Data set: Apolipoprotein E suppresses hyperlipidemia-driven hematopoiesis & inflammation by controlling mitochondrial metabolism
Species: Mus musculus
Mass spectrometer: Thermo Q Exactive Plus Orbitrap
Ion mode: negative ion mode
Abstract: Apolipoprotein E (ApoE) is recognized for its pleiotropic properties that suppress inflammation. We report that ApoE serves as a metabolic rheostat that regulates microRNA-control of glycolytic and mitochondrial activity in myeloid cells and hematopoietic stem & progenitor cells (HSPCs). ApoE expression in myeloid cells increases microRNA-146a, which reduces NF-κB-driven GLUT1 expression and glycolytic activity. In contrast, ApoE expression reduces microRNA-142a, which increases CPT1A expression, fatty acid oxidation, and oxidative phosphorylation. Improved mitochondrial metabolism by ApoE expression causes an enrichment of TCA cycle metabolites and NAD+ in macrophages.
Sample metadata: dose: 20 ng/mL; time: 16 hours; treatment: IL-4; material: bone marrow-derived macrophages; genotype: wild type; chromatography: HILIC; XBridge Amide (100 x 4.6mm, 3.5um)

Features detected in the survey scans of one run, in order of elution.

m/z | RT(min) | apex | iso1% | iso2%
330.0346 | 2.88 | 3.8e5 | 12 | 73
381.2325 | 2.88 | 3.8e5 | - | -
291.0913 | 2.88 | 2.7e5 | - | -
323.1904 | 2.88 | 2.5e5 | - | -
243.1241 | 2.88 | 2.2e5 | - | -
671.2707 | 2.88 | 2.1e5 | 37 | 47
799.0158 | 2.88 | 1.9e5 | - | -
645.1340 | 2.88 | 8.6e4 | - | -
282.9486 | 2.88 | 8.1e4 | - | -
353.2165 | 2.88 | 7.9e4 | - | -
173.1186 | 2.88 | 7.4e4 | - | -
393.2320 | 2.88 | 6.8e4 | - | -
314.0783 | 2.91 | 1.3e6 | - | -
240.0588 | 2.91 | 1.3e6 | 9 | 8
225.0624 | 2.91 | 1.2e6 | - | -
315.0755 | 2.91 | 8.6e5 | 19 | -
250.1453 | 2.91 | 8.3e5 | 12 | -
353.2012 | 2.91 | 7.5e5 | 20 | -
841.5110 | 2.91 | 6.8e5 | 51 | -
843.5262 | 2.91 | 6.6e5 | 49 | -
256.1195 | 2.91 | 5.4e5 | 20 | -
91.0223 | 2.91 | 4.5e5 | - | -
845.5403 | 2.91 | 3.2e5 | 40 | -
387.0983 | 2.91 | 2.9e5 | 27 | -
224.0279 | 2.91 | 2.5e5 | - | -
465.2900 | 2.91 | 2.2e5 | - | -
367.2160 | 2.91 | 1.8e5 | - | -
155.8659 | 2.91 | 1.7e5 | - | -
425.2587 | 2.91 | 1.7e5 | - | -
299.0813 | 2.91 | 1.4e5 | - | -
218.9865 | 2.91 | 1.3e5 | - | -
226.0618 | 2.91 | 1.2e5 | - | -
287.1432 | 2.91 | 1.2e5 | - | -
678.3021 | 2.91 | 9.4e4 | - | -
77.2593 | 2.91 | 8.5e4 | - | -
227.0058 | 2.91 | 8.3e4 | - | -
195.8112 | 2.91 | 7.5e4 | - | -
409.3120 | 2.91 | 7.3e4 | - | -
343.1408 | 2.91 | 6.2e4 | - | -
821.5387 | 2.94 | 9.9e5 | 46 | 28
817.5086 | 2.94 | 4.9e5 | 53 | -
426.9690 | 2.94 | 2.3e5 | - | -
261.9781 | 2.94 | 2.2e5 | - | -
797.5384 | 2.94 | 1.8e5 | - | -
349.2061 | 2.94 | 1.7e5 | - | -
262.9763 | 2.94 | 1.2e5 | - | -
711.3118 | 2.94 | 1.2e5 | - | -
239.0331 | 2.94 | 7.1e4 | - | -
267.0793 | 2.94 | 6.8e4 | - | -
397.2276 | 2.96 | 4.6e5 | 23 | -
795.5248 | 2.96 | 3.9e5 | 47 | -
249.1501 | 2.96 | 2.8e5 | - | -
793.5090 | 2.96 | 2.6e5 | 59 | -
215.0388 | 2.96 | 1.4e5 | - | -
387.1129 | 2.96 | 1.4e5 | - | -
240.0151 | 2.96 | 1.4e5 | - | -
381.1603 | 2.96 | 9.3e4 | - | -
469.2846 | 2.96 | 8.5e4 | - | -
653.3048 | 2.99 | 1.3e6 | 34 | 9
462.0687 | 2.99 | 8.5e5 | 21 | -
194.9063 | 2.99 | 7.2e5 | - | -
373.0973 | 2.99 | 5.7e5 | 19 | -
237.1170 | 2.99 | 4.9e5 | - | -
773.5408 | 2.99 | 4.0e5 | 43 | -
349.1700 | 2.99 | 3.9e5 | - | -
596.3357 | 2.99 | 3.8e5 | 40 | -
441.2537 | 2.99 | 2.9e5 | - | -
251.1328 | 2.99 | 2.9e5 | - | -
307.1593 | 2.99 | 2.5e5 | - | -
771.5252 | 2.99 | 2.5e5 | 33 | -
153.8689 | 2.99 | 2.4e5 | - | -
467.3057 | 2.99 | 1.8e5 | - | -
226.0183 | 2.99 | 1.8e5 | - | -
791.4934 | 2.99 | 1.3e5 | - | -
628.3281 | 2.99 | 1.1e5 | - | -
353.0500 | 2.99 | 1.1e5 | - | -
409.4061 | 2.99 | 8.4e4 | - | -
259.1191 | 3.02 | 1.4e6 | 13 | -
273.1277 | 3.02 | 1.3e6 | 28 | -
219.1758 | 3.02 | 1.2e6 | 15 | -
242.1766 | 3.02 | 1.1e6 | - | -
132.9005 | 3.02 | 9.0e5 | - | -
396.3494 | 3.02 | 8.9e5 | 24 | -
223.1014 | 3.02 | 8.3e5 | - | -
230.9972 | 3.02 | 7.9e5 | - | -
157.1237 | 3.02 | 6.3e5 | - | -
372.3049 | 3.02 | 6.1e5 | - | -
137.8921 | 3.02 | 5.9e5 | - | -
233.1551 | 3.02 | 3.6e5 | - | -
335.1543 | 3.02 | 3.6e5 | - | -
547.2618 | 3.02 | 3.5e5 | - | -
393.2788 | 3.02 | 3.2e5 | - | -
293.1433 | 3.02 | 2.5e5 | - | -
514.2581 | 3.02 | 2.4e5 | - | -
404.1515 | 3.02 | 2.2e5 | - | -
456.9736 | 3.02 | 2.2e5 | - | -
295.1228 | 3.02 | 2.2e5 | - | -
198.8614 | 3.02 | 2.0e5 | - | -
236.9531 | 3.02 | 2.0e5 | - | -
275.0364 | 3.02 | 2.0e5 | - | -
138.8904 | 3.02 | 1.7e5 | - | -
367.3592 | 3.02 | 1.7e5 | - | -
485.2792 | 3.02 | 1.6e5 | - | -
612.3330 | 3.02 | 1.5e5 | - | -
264.1609 | 3.02 | 1.5e5 | - | -
374.3015 | 3.02 | 1.5e5 | - | -
363.1851 | 3.02 | 1.4e5 | - | -
298.0608 | 3.02 | 1.3e5 | - | -
203.0025 | 3.02 | 1.3e5 | - | -
403.1926 | 3.02 | 1.3e5 | - | -
268.0501 | 3.02 | 1.2e5 | - | -
321.1751 | 3.02 | 1.1e5 | - | -
348.0243 | 3.02 | 1.1e5 | - | -
399.3128 | 3.02 | 1.0e5 | - | -
323.2600 | 3.02 | 7.6e4 | - | -
200.8583 | 3.02 | 7.3e4 | - | -
188.9867 | 3.05 | 1.4e6 | - | -
212.9796 | 3.05 | 1.2e6 | - | -
242.0345 | 3.05 | 1.2e6 | - | -
252.0738 | 3.05 | 1.1e6 | - | -
221.1551 | 3.05 | 1.0e6 | - | -
512.2410 | 3.05 | 1.0e6 | 34 | -
417.3235 | 3.05 | 9.0e5 | 26 | -
229.0544 | 3.05 | 7.1e5 | - | -
279.1277 | 3.05 | 5.9e5 | - | -
214.0726 | 3.05 | 5.7e5 | - | -
208.9351 | 3.05 | 5.6e5 | - | -
321.1386 | 3.05 | 4.7e5 | - | -
405.2082 | 3.05 | 4.3e5 | - | -
390.2407 | 3.05 | 4.3e5 | - | -
325.3120 | 3.05 | 3.8e5 | - | -
437.2418 | 3.05 | 3.6e5 | - | -
461.2919 | 3.05 | 3.4e5 | 36 | -
256.0502 | 3.05 | 3.3e5 | - | -
297.2076 | 3.05 | 2.7e5 | - | -
210.9320 | 3.05 | 2.6e5 | - | -
196.8643 | 3.05 | 2.6e5 | - | -
361.1882 | 3.05 | 2.6e5 | - | -
165.0197 | 3.05 | 2.4e5 | - | -
569.9695 | 3.05 | 2.3e5 | - | -
785.4805 | 3.05 | 2.3e5 | - | -
308.0452 | 3.05 | 2.3e5 | - | -
463.3082 | 3.05 | 2.0e5 | - | -
365.2474 | 3.05 | 1.9e5 | - | -
254.0345 | 3.05 | 1.8e5 | - | -
169.8343 | 3.05 | 1.7e5 | - | -
361.1100 | 3.05 | 1.7e5 | - | -
167.8371 | 3.05 | 1.7e5 | - | -
413.2922 | 3.05 | 1.6e5 | - | -
371.0669 | 3.05 | 1.6e5 | - | -
245.1034 | 3.05 | 1.6e5 | - | -
234.9761 | 3.05 | 1.5e5 | - | -
235.1707 | 3.05 | 1.5e5 | - | -
283.1194 | 3.05 | 1.5e5 | - | -
275.1138 | 3.05 | 1.4e5 | - | -
381.1960 | 3.05 | 1.1e5 | - | -
570.3219 | 3.05 | 9.8e4 | - | -
415.3077 | 3.07 | 1.1e6 | 27 | -
277.1451 | 3.07 | 7.8e5 | 18 | -
239.1656 | 3.07 | 7.3e5 | 16 | -
412.3443 | 3.07 | 6.7e5 | - | -
307.1229 | 3.07 | 4.8e5 | - | -
211.0617 | 3.07 | 3.4e5 | - | -
209.0493 | 3.07 | 3.0e5 | - | -
416.0231 | 3.07 | 2.7e5 | - | -
437.2919 | 3.07 | 2.7e5 | - | -
341.1618 | 3.07 | 2.4e5 | - | -
310.0608 | 3.07 | 2.4e5 | - | -
271.1918 | 3.07 | 2.2e5 | - | -
417.2520 | 3.07 | 2.2e5 | - | -
339.3277 | 3.07 | 1.9e5 | - | -
347.1873 | 3.07 | 1.7e5 | - | -
487.2111 | 3.07 | 1.7e5 | - | -
401.3284 | 3.07 | 1.5e5 | - | -
297.1356 | 3.07 | 1.5e5 | - | -
295.1919 | 3.07 | 1.4e5 | - | -
273.0983 | 3.07 | 1.3e5 | - | -
285.2078 | 3.07 | 1.3e5 | - | -
385.2970 | 3.07 | 1.2e5 | - | -
377.1646 | 3.07 | 1.2e5 | - | -
181.1603 | 3.07 | 1.1e5 | - | -
155.1444 | 3.07 | 1.1e5 | - | -
299.0273 | 3.07 | 9.2e4 | - | -
351.1127 | 3.07 | 8.9e4 | - | -
183.0052 | 3.10 | 6.9e5 | - | -
265.1119 | 3.10 | 5.5e5 | - | -
267.0909 | 3.10 | 4.6e5 | - | -
257.1763 | 3.10 | 4.2e5 | - | -
309.1022 | 3.10 | 3.4e5 | - | -
279.0915 | 3.10 | 2.8e5 | - | -
118.9928 | 3.10 | 2.5e5 | - | -
387.2764 | 3.10 | 2.4e5 | - | -
311.1508 | 3.10 | 2.2e5 | - | -
329.2341 | 3.10 | 2.0e5 | - | -
363.1496 | 3.10 | 2.0e5 | - | -
387.3129 | 3.10 | 1.9e5 | - | -
311.1863 | 3.10 | 1.6e5 | - | -
371.2451 | 3.10 | 1.5e5 | - | -
210.0776 | 3.10 | 1.2e5 | - | -
161.0457 | 3.10 | 1.1e5 | - | -
